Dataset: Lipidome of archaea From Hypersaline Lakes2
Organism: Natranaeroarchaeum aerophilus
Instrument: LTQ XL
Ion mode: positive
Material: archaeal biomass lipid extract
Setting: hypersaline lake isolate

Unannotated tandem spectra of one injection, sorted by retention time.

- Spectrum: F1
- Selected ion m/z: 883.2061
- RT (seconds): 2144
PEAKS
183.1345;2
192.9035;2
211.0701;2
216.9379;8
221.2064;1
225.1058;2
230.9490;15
248.8907;100
249.8982;4
263.2819;1
277.2585;1
319.2051;7
337.1559;36
338.4178;6
339.2817;3
355.0740;2
357.2059;6
373.2064;2
435.2350;5
449.1791;12
450.3434;2
491.0808;4
529.0931;69
530.0954;7
571.0066;4
585.0309;50
586.2905;8
603.0640;21
604.0829;3
635.2038;2
653.3586;4
851.2632;1
865.3762;2
END

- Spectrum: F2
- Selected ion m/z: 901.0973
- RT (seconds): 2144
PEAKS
230.9040;4
248.8310;23
733.2398;2
869.2193;48
870.2280;6
881.5659;2
883.2056;100
884.2011;17
END

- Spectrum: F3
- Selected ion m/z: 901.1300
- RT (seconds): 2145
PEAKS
230.9586;3
248.8649;17
733.2929;3
867.4573;1
869.1826;45
881.2912;1
883.0941;100
END

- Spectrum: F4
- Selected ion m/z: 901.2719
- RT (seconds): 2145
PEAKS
230.8931;3
248.9135;23
733.2814;3
869.2111;43
870.3152;11
881.2107;1
883.1685;100
884.1707;30
END

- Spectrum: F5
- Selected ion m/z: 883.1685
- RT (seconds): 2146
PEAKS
179.0179;2
183.0189;1
193.1269;4
211.0182;2
216.9324;6
230.9508;14
248.9721;100
250.0300;2
263.2142;1
319.2161;6
337.2282;32
338.2188;4
339.0688;3
354.9225;3
357.1483;8
373.3051;1
435.1284;6
449.1260;8
450.2791;1
491.1952;3
528.9645;79
530.1755;11
571.0057;3
585.0609;58
586.2060;8
603.0685;29
604.2532;3
634.8510;2
653.2781;6
851.1812;1
864.7751;1
END

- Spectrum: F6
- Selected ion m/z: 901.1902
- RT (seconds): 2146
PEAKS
231.1362;2
248.9092;23
733.2431;4
869.2172;43
870.3518;6
881.1523;2
883.1942;100
884.2453;18
END

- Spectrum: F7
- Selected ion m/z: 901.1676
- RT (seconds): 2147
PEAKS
230.8811;2
248.9249;20
733.1818;2
869.2292;44
881.1987;3
883.1707;100
END

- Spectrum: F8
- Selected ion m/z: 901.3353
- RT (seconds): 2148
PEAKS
230.8620;2
248.9070;21
529.0577;1
733.2418;3
869.2127;41
870.2125;13
881.3108;1
883.1171;100
884.1899;30
END

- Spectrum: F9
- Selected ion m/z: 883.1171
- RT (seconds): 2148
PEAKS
179.0455;1
193.0721;2
195.1351;1
211.1910;1
216.9599;6
225.0825;1
230.8944;12
248.8856;100
249.9530;2
263.0001;1
281.2441;1
319.2281;7
337.2068;24
338.2325;4
339.2389;3
354.9580;3
355.9328;1
357.1194;7
435.2343;8
449.1630;10
529.0215;70
530.1608;9
571.0766;2
585.0292;51
586.2565;9
603.1163;22
604.1166;4
653.2337;6
END

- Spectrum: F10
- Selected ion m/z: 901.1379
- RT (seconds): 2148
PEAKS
230.9331;2
248.8956;17
529.0743;1
584.9446;1
733.2396;3
867.0663;2
869.2258;39
881.0984;2
883.1992;100
884.2531;2
END

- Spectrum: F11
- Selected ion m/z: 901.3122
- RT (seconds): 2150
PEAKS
230.8821;2
248.9048;22
733.3118;3
869.1730;41
870.2963;12
881.3708;2
883.1520;100
884.1749;30
END

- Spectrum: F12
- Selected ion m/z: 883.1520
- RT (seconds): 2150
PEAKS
193.0147;2
211.1493;2
216.8963;6
230.9935;17
241.1848;1
248.8969;100
253.0606;1
304.9061;1
319.1808;6
320.2761;1
335.1221;2
337.1884;42
338.2338;5
339.1254;3
355.1505;3
356.7267;5
357.3478;4
373.3071;1
435.0402;3
449.3249;6
491.1587;2
492.3917;1
528.9907;81
530.2211;11
571.0942;3
572.1448;2
585.1035;52
586.2430;7
603.0256;20
604.1151;2
635.1694;3
653.2449;6
851.1679;1
END

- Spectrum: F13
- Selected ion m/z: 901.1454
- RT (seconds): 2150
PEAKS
230.9227;2
248.8683;17
733.2586;4
867.2483;1
868.6714;5
869.3106;43
881.1432;4
883.2220;100
884.1933;2
END

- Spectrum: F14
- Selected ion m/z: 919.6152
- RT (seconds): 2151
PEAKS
270.9543;15
289.0106;3
453.0863;2
455.1405;3
523.1270;1
529.0334;1
623.0104;2
641.0999;3
643.1128;28
644.1989;5
673.4236;5
751.2662;1
753.3754;9
767.7124;2
809.4807;12
846.5610;1
848.6953;1
858.2596;2
869.3271;1
882.6688;3
887.0583;2
889.3929;17
897.5056;2
901.0943;100
902.2831;9
903.4045;8
917.8546;3
END

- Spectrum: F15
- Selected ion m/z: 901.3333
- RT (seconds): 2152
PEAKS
230.9984;2
248.9049;24
733.3418;3
869.1545;44
870.3122;14
881.2386;1
883.1208;100
884.3403;29
END

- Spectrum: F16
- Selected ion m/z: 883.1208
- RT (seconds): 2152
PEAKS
183.0618;2
193.1447;2
196.9179;1
207.2280;2
211.0581;3
216.9531;4
223.0083;2
224.9197;1
230.9468;15
248.9934;100
249.8755;2
277.0653;1
319.3211;6
337.1953;30
338.2130;5
339.0709;3
354.9012;2
357.0056;9
357.9781;1
373.0353;1
435.2269;8
449.1171;6
491.3793;4
529.0894;74
530.1298;8
571.2478;3
585.1103;53
586.1261;7
603.1299;19
604.0422;5
635.1989;1
653.2104;5
654.2202;1
851.0735;2
865.2028;1
END

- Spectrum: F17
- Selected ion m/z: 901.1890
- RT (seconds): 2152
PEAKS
216.9635;1
230.8989;2
248.8769;18
357.1031;1
529.1213;1
603.1153;1
733.2440;4
867.2815;2
869.1371;41
881.2276;3
883.1192;100
884.1977;3
END

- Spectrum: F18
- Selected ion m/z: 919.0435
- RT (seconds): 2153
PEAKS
208.9733;2
270.8233;3
288.7433;2
362.9731;4
429.3269;2
591.1156;1
593.5304;1
621.1336;2
630.4306;1
641.1375;15
642.4003;1
643.2620;7
644.1434;3
645.4401;1
671.6299;4
672.5737;1
730.3555;2
751.4310;5
752.4799;2
753.4291;4
839.2341;2
846.7980;2
869.1391;2
883.3857;2
887.2560;4
888.3796;1
889.0800;2
900.5023;13
901.2471;100
902.6686;1
903.3299;2
END

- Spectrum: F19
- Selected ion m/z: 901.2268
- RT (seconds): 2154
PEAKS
216.9920;1
230.9153;3
248.8566;22
529.2657;1
733.2898;3
869.2127;45
870.2676;13
881.2496;2
883.1685;100
884.2581;29
END

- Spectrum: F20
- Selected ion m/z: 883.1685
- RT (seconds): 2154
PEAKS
193.0906;2
194.8495;1
206.9426;1
210.9310;3
216.8953;5
230.9241;14
236.2652;1
248.8469;100
249.9320;3
252.9198;1
277.2620;2
319.3531;4
337.2522;30
338.3276;3
339.1810;2
355.0226;3
357.2487;5
358.3393;1
373.1962;2
435.2655;4
449.1660;8
491.0800;3
529.0859;62
530.1547;7
571.0952;4
585.1902;50
586.3476;7
603.0468;22
604.0743;3
653.2147;5
654.2646;1
851.2558;3
865.3943;1
END

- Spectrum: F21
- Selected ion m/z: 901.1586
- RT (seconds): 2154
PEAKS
216.9102;1
230.9194;3
248.8384;20
733.2718;4
867.4407;1
869.2242;45
870.3463;1
881.2770;4
883.1370;100
884.1433;3
END

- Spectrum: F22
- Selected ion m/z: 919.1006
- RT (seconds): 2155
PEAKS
270.9296;7
296.2471;1
362.9177;5
370.2466;1
457.1014;3
480.5429;1
534.4021;1
622.1297;1
625.5963;2
641.0524;12
642.1047;1
643.2097;24
644.1729;3
673.4918;1
730.7297;1
751.2072;4
753.4265;4
807.2109;2
808.1613;2
809.5153;3
874.3896;1
883.2634;2
884.0374;1
887.3555;3
888.2067;1
889.4094;7
901.1415;100
903.1234;4
907.3246;2
END

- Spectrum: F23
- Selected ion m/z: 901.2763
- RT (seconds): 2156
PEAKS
216.9262;1
230.9514;3
248.8731;21
733.2637;2
867.2939;1
869.1838;44
870.3022;13
881.2416;3
883.1793;100
884.1998;27
END

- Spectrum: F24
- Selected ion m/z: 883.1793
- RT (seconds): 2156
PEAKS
174.9629;2
178.9952;2
192.8454;2
216.9193;5
221.1717;1
230.9870;13
248.8817;100
249.9070;4
253.3033;2
266.8155;2
277.2040;2
304.9403;1
319.3599;9
320.3471;2
337.1932;42
338.0817;4
339.1321;4
357.3491;5
373.0564;1
435.2074;6
436.1422;2
449.2471;9
491.3342;4
529.0290;76
530.1529;11
571.0410;6
585.1763;47
586.2288;11
587.0303;1
603.1254;28
604.0595;5
635.3417;1
653.2745;6
851.1418;4
END

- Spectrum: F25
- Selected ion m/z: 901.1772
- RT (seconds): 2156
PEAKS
230.8411;3
248.9650;25
603.1738;2
733.2647;6
867.3140;2
868.7498;9
869.3517;39
881.1113;8
882.6516;21
883.2946;100
884.0847;5
END

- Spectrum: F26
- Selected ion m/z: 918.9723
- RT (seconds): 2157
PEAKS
270.8163;8
362.8299;15
363.8918;2
429.1110;2
455.4673;2
457.2849;2
466.0439;2
477.5763;1
610.9335;1
620.8961;1
640.9868;35
642.1506;11
643.2173;35
644.3024;1
671.2609;5
751.1860;5
752.5801;3
807.2900;2
808.4899;3
827.2921;1
846.2056;1
883.0992;3
887.3630;8
888.2680;2
899.2678;3
900.7083;28
901.3521;100
902.3723;2
916.3875;3
END

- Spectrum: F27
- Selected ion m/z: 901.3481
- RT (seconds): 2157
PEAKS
230.9110;2
248.8427;22
733.1721;3
867.1600;1
869.2889;42
870.1894;10
881.0884;3
883.2324;100
884.1773;23
END

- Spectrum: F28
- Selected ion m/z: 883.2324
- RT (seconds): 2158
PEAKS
179.2046;2
193.0398;2
197.2073;2
207.0254;1
210.9915;2
212.9753;1
216.9160;7
221.2808;2
230.9121;17
248.9662;100
249.8945;1
253.0006;2
263.2546;2
277.2008;3
319.2009;5
337.2285;34
338.2855;3
338.9352;3
339.7007;3
354.9164;3
357.2061;8
358.2902;1
435.2703;5
449.2242;7
490.9490;1
529.0087;65
530.1086;12
571.1630;5
572.0941;1
584.9554;53
586.1291;13
603.0545;28
604.0894;4
653.3322;3
851.0972;1
865.1872;2
END

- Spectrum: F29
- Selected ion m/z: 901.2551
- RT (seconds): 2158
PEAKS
216.8880;1
230.8914;3
248.9522;21
529.0231;1
733.3296;3
789.3070;1
867.2864;2
868.5983;4
869.2309;41
870.2803;9
881.0706;5
883.2376;100
884.1475;20
END

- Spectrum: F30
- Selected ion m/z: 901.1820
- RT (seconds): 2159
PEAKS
216.9614;1
230.8720;2
248.9939;26
733.3063;3
867.3785;4
869.1539;52
870.3093;3
881.1811;8
882.6108;13
883.2285;100
884.1906;6
END
